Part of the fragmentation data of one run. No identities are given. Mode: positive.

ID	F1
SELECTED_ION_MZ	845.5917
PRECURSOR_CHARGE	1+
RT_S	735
Product m/z	I(rel)
567.2968	100.0
845.5931	80.7
566.2896	24.5
421.2393	13.0
494.2671	11.7
479.2445	7.2
493.2600	7.1
449.2706	4.2
507.2740	3.5

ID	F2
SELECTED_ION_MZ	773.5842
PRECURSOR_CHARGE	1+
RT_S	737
Product m/z	I(rel)
773.5852	100.0
495.2757	75.4
377.2299	54.0
494.2656	10.7
421.2377	5.3
407.2204	4.9
466.2354	4.6
95.0855	3.0
91.9027	2.8
105.9422	2.6

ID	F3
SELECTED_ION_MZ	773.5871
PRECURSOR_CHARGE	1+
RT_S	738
Product m/z	I(rel)
773.5903	100.0
495.2752	68.9
377.2300	62.2
494.2692	9.4
407.2238	4.3
466.2339	4.1
421.2377	3.3
621.4420	2.7
702.1667	2.6
470.2647	2.5

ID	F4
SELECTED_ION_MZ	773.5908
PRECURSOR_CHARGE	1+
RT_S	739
Product m/z	I(rel)
773.5905	100.0
377.2301	59.4
495.2757	59.1
494.2694	7.4
466.2407	2.7
91.9070	2.3
681.3879	2.0
770.2079	2.0

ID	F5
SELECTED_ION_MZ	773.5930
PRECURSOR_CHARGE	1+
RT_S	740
Product m/z	I(rel)
773.5920	100.0
377.2303	66.9
495.2758	63.5
494.2693	8.8
95.0856	2.7
422.2451	2.5
407.2221	2.4
149.8612	2.3
717.8335	2.1

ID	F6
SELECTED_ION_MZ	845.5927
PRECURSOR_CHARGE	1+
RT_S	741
Product m/z	I(rel)
567.2968	100.0
845.5929	87.1
566.2901	21.5
421.2386	13.7
494.2689	10.2
493.2595	7.8
479.2437	6.0
507.2755	3.1
449.2681	3.1

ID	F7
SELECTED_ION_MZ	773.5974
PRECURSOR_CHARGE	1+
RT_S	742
Product m/z	I(rel)
773.5969	100.0
377.2305	65.2
495.2762	50.5
494.2702	6.0
407.2248	3.0
421.2419	2.6

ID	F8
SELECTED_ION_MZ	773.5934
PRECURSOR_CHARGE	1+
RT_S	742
Product m/z	I(rel)
773.5963	100.0
377.2303	81.5
495.2760	62.0
494.2680	6.0
407.2233	3.4
91.9032	2.8

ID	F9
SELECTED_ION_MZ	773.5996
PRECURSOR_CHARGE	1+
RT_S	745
Product m/z	I(rel)
773.5988	100.0
377.2303	84.6
495.2762	44.4
494.2677	4.6

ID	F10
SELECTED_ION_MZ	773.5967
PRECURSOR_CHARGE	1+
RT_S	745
Product m/z	I(rel)
773.5986	100.0
377.2303	81.8
495.2759	45.2
494.2697	4.9

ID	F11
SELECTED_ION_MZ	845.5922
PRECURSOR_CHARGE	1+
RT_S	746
Product m/z	I(rel)
567.2969	100.0
845.5930	74.5
566.2896	21.0
421.2391	15.1
494.2673	10.3
493.2591	9.0
479.2460	7.0
507.2744	3.9

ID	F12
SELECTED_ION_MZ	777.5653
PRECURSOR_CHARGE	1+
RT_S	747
Product m/z	I(rel)
539.3345	100.0
777.5635	78.3
521.3240	15.0
159.0446	4.5
641.5118	3.8

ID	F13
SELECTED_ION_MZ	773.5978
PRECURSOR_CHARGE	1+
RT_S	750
Product m/z	I(rel)
773.5967	100.0
377.2306	72.6
495.2757	60.2
494.2671	7.7
407.2235	3.7
91.9055	2.6

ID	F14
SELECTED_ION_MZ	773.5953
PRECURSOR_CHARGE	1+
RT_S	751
Product m/z	I(rel)
773.5954	100.0
377.2303	74.5
495.2761	54.2
494.2690	6.6
407.2245	2.9
91.9063	2.7

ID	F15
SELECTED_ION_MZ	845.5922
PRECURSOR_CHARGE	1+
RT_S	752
Product m/z	I(rel)
567.2971	100.0
845.5925	76.3
566.2896	21.6
421.2396	12.9
494.2679	11.8
493.2618	7.4
479.2430	6.8

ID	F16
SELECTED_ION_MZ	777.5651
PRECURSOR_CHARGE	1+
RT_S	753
Product m/z	I(rel)
777.5646	100.0
539.3351	86.2
521.3264	21.6
641.5148	10.4
91.9063	8.8
101.0715	7.0
319.9474	5.0

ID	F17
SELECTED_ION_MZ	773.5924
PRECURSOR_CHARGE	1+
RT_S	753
Product m/z	I(rel)
773.5919	100.0
495.2755	66.8
377.2302	66.7
494.2667	7.0
407.2237	3.1
421.2412	2.6
466.2402	2.4
91.9043	2.2
455.0906	2.1

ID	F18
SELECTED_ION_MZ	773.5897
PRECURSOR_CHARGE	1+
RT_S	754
Product m/z	I(rel)
773.5904	100.0
495.2762	82.0
377.2298	61.6
494.2679	10.8
466.2350	4.0
407.2239	3.8
421.2372	3.4
435.4079	2.7

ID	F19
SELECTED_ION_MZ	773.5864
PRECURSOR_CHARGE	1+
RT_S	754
Product m/z	I(rel)
773.5907	100.0
495.2761	69.2
377.2301	55.0
494.2695	8.6
91.9043	2.6
466.2386	2.6
635.0849	2.6
407.2266	2.2
658.6075	2.1

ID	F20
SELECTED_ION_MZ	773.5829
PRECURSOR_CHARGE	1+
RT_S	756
Product m/z	I(rel)
773.5834	100.0
495.2764	86.2
377.2303	50.9
494.2659	10.1
407.2247	4.8
422.2477	3.2
694.3708	3.1
421.2399	3.0
466.2385	2.9

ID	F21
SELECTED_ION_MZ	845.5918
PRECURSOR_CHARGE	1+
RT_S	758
Product m/z	I(rel)
567.2971	100.0
845.5943	76.2
566.2891	21.0
421.2389	14.3
494.2686	9.4
493.2598	7.3
479.2451	5.6
449.2708	4.2
507.2752	3.5

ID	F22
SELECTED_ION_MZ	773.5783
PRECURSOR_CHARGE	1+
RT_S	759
Product m/z	I(rel)
773.5811	100.0
495.2761	94.9
377.2314	29.1
494.2682	13.0
407.2215	6.0
421.2389	5.2
466.2385	4.2
652.6671	2.9
377.1924	2.9

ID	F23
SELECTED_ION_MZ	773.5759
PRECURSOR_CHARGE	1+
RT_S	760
Product m/z	I(rel)
495.2762	100.0
773.5772	94.2
377.2296	22.5
494.2679	13.1
407.2222	4.6
421.2364	4.2
466.2344	3.0

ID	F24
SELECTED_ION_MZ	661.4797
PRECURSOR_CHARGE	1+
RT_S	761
Product m/z	I(rel)
293.1362	100.0
661.4780	94.0
193.1203	12.6
265.1061	4.2
237.1087	3.9
355.7409	3.6
415.1621	3.6
364.2032	3.4
549.4032	3.2

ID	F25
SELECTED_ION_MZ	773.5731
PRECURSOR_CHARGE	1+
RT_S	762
Product m/z	I(rel)
495.2761	100.0
773.5729	88.7
494.2692	13.4
377.2317	12.6
466.2331	5.8
421.2373	5.3
91.9031	5.2
407.2177	4.9
393.2039	3.2

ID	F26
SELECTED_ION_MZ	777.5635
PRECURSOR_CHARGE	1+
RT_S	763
Product m/z	I(rel)
539.3349	100.0
777.5627	86.2
521.3229	18.0
159.0438	4.3
260.2576	3.1

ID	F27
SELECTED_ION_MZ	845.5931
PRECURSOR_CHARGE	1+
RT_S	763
Product m/z	I(rel)
567.2971	100.0
845.5927	83.5
566.2899	22.5
421.2402	14.8
494.2674	10.2
493.2592	6.9
479.2453	5.3
449.2711	3.9
507.2768	3.2

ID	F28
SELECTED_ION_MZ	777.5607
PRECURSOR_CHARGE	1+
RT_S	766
Product m/z	I(rel)
777.5616	100.0
539.3350	63.6
521.3221	31.4
159.0437	4.6
91.9065	3.9
641.5150	3.6
551.3300	3.5
767.9454	3.1
317.7169	2.9
390.2057	2.9

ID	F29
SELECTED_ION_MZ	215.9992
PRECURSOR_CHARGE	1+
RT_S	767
Product m/z	I(rel)
87.9772	100.0
173.9889	62.6
123.0803	3.5

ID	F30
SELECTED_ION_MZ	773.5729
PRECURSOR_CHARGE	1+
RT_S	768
Product m/z	I(rel)
495.2759	100.0
773.5712	82.0
494.2680	13.5
407.2229	5.6
466.2336	4.7
91.9057	3.3
628.0295	3.1
95.0854	3.0

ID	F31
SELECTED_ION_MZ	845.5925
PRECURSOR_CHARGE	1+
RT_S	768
Product m/z	I(rel)
567.2971	100.0
845.5925	76.2
566.2883	25.3
421.2390	15.4
493.2610	10.5
494.2672	9.2
479.2446	4.6
507.2765	3.3

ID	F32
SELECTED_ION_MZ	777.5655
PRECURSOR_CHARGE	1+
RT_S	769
Product m/z	I(rel)
777.5602	100.0
539.3354	32.5
521.3213	26.9
641.5057	7.0
95.0854	4.9
551.3305	3.5
290.1606	2.8
145.9319	2.7

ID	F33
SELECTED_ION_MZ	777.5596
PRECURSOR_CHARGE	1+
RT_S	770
Product m/z	I(rel)
777.5574	100.0
521.3212	38.4
539.3362	15.9
95.0857	7.8
295.0946	5.5
159.0447	4.7
551.5004	4.5
521.3820	4.1
258.7659	3.7
121.0666	3.7

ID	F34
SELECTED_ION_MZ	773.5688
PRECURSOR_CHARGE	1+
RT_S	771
Product m/z	I(rel)
495.2758	100.0
773.5716	80.6
494.2684	14.0
407.2227	5.2
95.0855	4.5
239.0694	4.2
466.2339	4.0
552.5052	3.1

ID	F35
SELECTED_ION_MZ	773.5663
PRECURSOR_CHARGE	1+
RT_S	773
Product m/z	I(rel)
495.2759	100.0
773.5706	88.3
494.2671	16.2
407.2216	5.5
95.0856	5.3
552.5061	4.0
466.2390	3.7

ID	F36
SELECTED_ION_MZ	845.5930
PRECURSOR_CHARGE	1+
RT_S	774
Product m/z	I(rel)
567.2972	100.0
845.5926	79.4
566.2900	22.1
421.2394	15.7
494.2676	8.1
479.2459	7.4
493.2605	7.2

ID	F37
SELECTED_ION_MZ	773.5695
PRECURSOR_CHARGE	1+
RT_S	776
Product m/z	I(rel)
495.2760	100.0
773.5712	83.3
494.2686	14.6
159.0442	4.9
407.2238	4.8
552.5060	4.4
239.0708	3.9
468.3748	3.8
95.0858	3.6
466.2368	3.5

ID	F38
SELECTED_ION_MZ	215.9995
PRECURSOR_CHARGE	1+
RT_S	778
Product m/z	I(rel)
87.9771	100.0
173.9889	62.1
175.0348	4.5
121.1010	3.7
123.0803	3.1

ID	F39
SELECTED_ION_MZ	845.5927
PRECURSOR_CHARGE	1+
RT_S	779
Product m/z	I(rel)
567.2971	100.0
845.5929	82.8
566.2896	21.8
421.2390	13.3
493.2624	10.6
494.2679	10.1
479.2453	6.5
449.2693	4.1

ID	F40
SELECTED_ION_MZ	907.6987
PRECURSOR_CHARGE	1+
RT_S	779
Product m/z	I(rel)
907.7003	100.0
653.4761	29.3
361.2359	17.9
329.2088	16.8
121.1014	8.6
503.7335	8.1
226.9504	7.6
212.7650	7.4
544.3838	6.9
277.9534	6.2

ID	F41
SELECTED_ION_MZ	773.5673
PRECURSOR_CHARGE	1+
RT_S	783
Product m/z	I(rel)
495.2759	100.0
773.5698	94.0
494.2646	15.7
407.2241	5.3
466.2358	4.2

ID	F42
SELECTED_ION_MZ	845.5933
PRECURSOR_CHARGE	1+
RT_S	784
Product m/z	I(rel)
567.2971	100.0
845.5933	81.4
566.2891	20.4
494.2654	12.8
421.2390	12.0
493.2607	7.8
479.2448	7.3
449.2707	4.1

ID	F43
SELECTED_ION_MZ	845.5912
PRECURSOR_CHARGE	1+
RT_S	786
Product m/z	I(rel)
567.2974	100.0
845.5934	84.1
566.2894	26.1
421.2393	12.1
494.2694	10.2
479.2454	9.1
493.2576	6.8
449.2713	3.5

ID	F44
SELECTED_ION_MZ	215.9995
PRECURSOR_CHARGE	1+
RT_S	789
Product m/z	I(rel)
87.9772	100.0
173.9887	59.8
123.0807	4.9
175.0344	3.6

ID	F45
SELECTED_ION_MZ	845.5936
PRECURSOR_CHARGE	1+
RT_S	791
Product m/z	I(rel)
567.2972	100.0
845.5932	77.7
566.2900	18.4
421.2398	11.1
493.2601	8.7
494.2689	8.7
479.2439	5.7
449.2683	3.7

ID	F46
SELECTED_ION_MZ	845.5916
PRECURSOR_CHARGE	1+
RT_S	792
Product m/z	I(rel)
567.2971	100.0
845.5934	79.0
566.2895	18.1
421.2393	14.7
494.2677	9.8
493.2615	8.4
479.2447	6.0
507.2675	3.1

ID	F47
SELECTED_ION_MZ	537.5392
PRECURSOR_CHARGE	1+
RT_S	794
Product m/z	I(rel)
282.2795	100.0
281.2955	29.2
299.3060	23.8
537.5407	4.3

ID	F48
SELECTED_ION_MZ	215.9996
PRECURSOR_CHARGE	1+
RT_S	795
Product m/z	I(rel)
87.9772	100.0
173.9889	69.2
123.0805	4.0
175.0337	3.7
101.0593	3.5

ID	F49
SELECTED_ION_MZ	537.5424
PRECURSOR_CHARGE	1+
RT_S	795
Product m/z	I(rel)
282.2796	100.0
281.2958	29.4
299.3059	22.6

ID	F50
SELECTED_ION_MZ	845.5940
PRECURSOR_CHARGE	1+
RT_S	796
Product m/z	I(rel)
567.2968	100.0
845.5934	81.1
566.2900	20.8
421.2392	11.8
494.2687	11.3
493.2570	7.3
479.2443	7.2
449.2715	3.1

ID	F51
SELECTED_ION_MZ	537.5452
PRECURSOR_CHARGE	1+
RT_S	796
Product m/z	I(rel)
282.2796	100.0
281.2956	28.5
299.3063	23.4

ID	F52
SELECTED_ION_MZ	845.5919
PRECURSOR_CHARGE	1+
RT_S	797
Product m/z	I(rel)
567.2969	100.0
845.5929	86.2
566.2891	20.8
421.2399	11.7
494.2702	10.9
493.2585	8.9
479.2460	7.4
507.2733	3.7

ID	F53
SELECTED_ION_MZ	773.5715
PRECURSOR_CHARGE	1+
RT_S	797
Product m/z	I(rel)
495.2759	100.0
773.5720	82.0
494.2686	12.9
407.2244	4.9
466.2372	4.8

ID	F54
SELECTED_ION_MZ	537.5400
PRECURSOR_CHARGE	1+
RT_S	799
Product m/z	I(rel)
282.2795	100.0
281.2954	28.8
299.3059	21.8
537.5356	6.7

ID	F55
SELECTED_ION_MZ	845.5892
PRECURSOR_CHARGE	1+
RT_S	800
Product m/z	I(rel)
567.2972	100.0
845.5937	90.0
566.2900	20.8
421.2394	16.0
494.2668	11.2
479.2451	6.8
493.2579	4.9
507.2791	3.3

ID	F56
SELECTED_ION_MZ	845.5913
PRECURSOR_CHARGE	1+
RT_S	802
Product m/z	I(rel)
567.2968	100.0
845.5927	80.3
566.2882	21.5
421.2395	13.3
494.2689	7.6
479.2444	6.4
493.2599	6.1

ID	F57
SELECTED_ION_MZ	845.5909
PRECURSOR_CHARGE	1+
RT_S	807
Product m/z	I(rel)
567.2964	100.0
845.5912	74.1
566.2893	21.1
421.2385	12.3
494.2650	10.0
493.2594	7.7
479.2418	6.5
449.2708	3.4

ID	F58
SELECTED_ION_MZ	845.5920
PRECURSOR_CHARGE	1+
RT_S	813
Product m/z	I(rel)
567.2969	100.0
845.5919	86.4
566.2877	21.4
421.2387	10.7
493.2575	9.3
494.2688	8.6
479.2422	6.2
507.2745	5.1

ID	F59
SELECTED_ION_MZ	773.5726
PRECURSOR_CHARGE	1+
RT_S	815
Product m/z	I(rel)
495.2757	100.0
773.5724	74.2
494.2668	11.6
407.2233	6.2
91.9044	3.1

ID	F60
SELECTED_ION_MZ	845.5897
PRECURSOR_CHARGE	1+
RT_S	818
Product m/z	I(rel)
567.2966	100.0
845.5922	83.3
566.2897	20.9
421.2402	11.2
493.2591	8.0
494.2661	7.8
479.2403	5.7
833.1464	3.3

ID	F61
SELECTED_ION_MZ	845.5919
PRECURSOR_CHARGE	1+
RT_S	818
Product m/z	I(rel)
567.2973	100.0
845.5917	79.7
566.2902	23.4
421.2402	14.5
494.2699	11.0
493.2609	7.8
479.2445	6.1
449.2692	3.9
507.2762	3.3

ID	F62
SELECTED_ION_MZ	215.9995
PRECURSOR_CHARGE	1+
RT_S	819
Product m/z	I(rel)
87.9771	100.0
173.9887	65.1
123.0805	4.1

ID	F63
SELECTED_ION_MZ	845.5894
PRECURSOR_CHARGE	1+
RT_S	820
Product m/z	I(rel)
567.2972	100.0
845.5913	77.7
566.2889	22.1
421.2393	12.7
493.2600	9.8
494.2661	9.1
479.2452	7.6
449.2701	4.8
507.2753	3.6

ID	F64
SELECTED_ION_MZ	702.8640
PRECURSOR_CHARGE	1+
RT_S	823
Product m/z	I(rel)
226.9517	100.0
158.9643	43.1
90.9767	33.9
362.9266	19.9
294.9388	5.9
430.9137	5.6

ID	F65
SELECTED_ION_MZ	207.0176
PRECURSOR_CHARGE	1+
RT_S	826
Product m/z	I(rel)
115.9642	100.0
133.9747	37.9
184.0017	15.1
156.9909	10.7
165.9910	8.6
116.9720	7.6

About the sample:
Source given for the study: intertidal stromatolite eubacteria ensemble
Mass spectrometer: Q Exactive
Study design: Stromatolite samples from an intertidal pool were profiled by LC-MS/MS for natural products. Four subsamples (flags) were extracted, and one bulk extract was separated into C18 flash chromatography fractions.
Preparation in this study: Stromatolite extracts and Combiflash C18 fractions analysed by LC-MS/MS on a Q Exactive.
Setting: intertidal pool
Data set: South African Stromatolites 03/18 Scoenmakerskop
